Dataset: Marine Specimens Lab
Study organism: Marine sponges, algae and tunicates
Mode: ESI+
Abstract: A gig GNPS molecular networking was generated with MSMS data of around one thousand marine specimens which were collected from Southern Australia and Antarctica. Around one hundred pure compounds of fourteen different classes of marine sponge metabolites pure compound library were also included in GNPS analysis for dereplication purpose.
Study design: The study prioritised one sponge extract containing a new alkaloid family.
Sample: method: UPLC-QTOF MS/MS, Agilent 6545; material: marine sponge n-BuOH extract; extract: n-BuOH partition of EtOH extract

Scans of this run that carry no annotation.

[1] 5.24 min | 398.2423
55.053/26 | 59.990/14 | 91.058/24 | 106.063/5 | 119.089/2 | 135.080/11 | 171.999/13 | 313.182/4 | 395.911/3 | 398.237/100

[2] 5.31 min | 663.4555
57.069/9 | 59.051/10 | 77.035/5 | 81.032/7 | 87.041/31 | 168.186/6 | 226.946/5 | 327.078/12 | 375.278/5 | 383.145/20 | 418.249/7 | 439.201/73 | 440.207/15 | 473.282/4 | 495.264/100 | 496.265/57 | 497.290/13 | 498.469/3 | 545.655/18 | 551.334/23 | 552.323/4 | 621.499/5

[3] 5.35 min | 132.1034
58.065/100 | 59.072/17 | 60.083/12 | 73.026/10 | 79.053/10 | 91.053/18

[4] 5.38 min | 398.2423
69.070/15 | 91.053/17 | 95.081/13 | 95.117/1 | 109.100/12 | 165.096/10 | 195.992/2 | 355.229/10 | 383.221/7 | 398.240/100

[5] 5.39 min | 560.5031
109.102/48 | 110.032/89 | 154.079/29 | 154.834/11 | 180.178/36 | 196.129/29 | 253.084/61 | 304.253/57 | 409.798/20 | 427.277/27 | 429.190/55 | 453.542/40 | 457.325/10 | 458.275/40 | 486.164/43 | 489.286/56 | 514.385/75 | 515.308/61 | 516.393/100 | 516.448/16 | 516.887/13

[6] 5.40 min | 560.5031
154.086/5 | 282.276/9 | 469.301/16 | 489.446/4 | 501.336/20 | 515.315/45 | 516.317/4 | 519.303/17 | 542.355/7 | 560.504/100

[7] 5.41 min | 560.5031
62.980/6 | 88.046/26 | 95.085/15 | 294.275/8 | 296.057/5 | 380.143/16 | 460.273/5 | 469.311/3 | 469.561/3 | 515.315/14 | 560.497/100

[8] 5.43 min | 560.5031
137.055/4 | 252.958/19 | 264.261/12 | 284.300/4 | 291.133/20 | 314.272/10 | 339.182/14 | 414.289/22 | 457.271/19 | 515.309/35 | 516.194/2 | 517.338/14 | 543.363/6 | 560.502/100

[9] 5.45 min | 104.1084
51.022/17 | 56.054/5 | 58.064/100 | 74.923/7 | 77.040/10

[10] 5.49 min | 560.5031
79.055/18 | 86.095/31 | 110.036/6 | 117.072/8 | 123.120/23 | 140.165/9 | 141.064/19 | 185.127/84 | 194.115/17 | 216.158/12 | 227.061/23 | 256.160/38 | 418.276/31 | 458.290/4 | 515.313/64 | 516.377/7 | 560.508/100

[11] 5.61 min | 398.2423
58.066/100 | 81.068/29 | 91.051/61 | 95.048/43 | 128.000/26 | 131.086/29 | 159.114/70 | 192.057/69 | 353.227/66 | 383.229/33 | 385.949/30

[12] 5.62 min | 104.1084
51.025/19 | 58.066/100 | 59.068/8 | 65.038/7 | 74.920/19 | 78.044/9 | 87.932/10
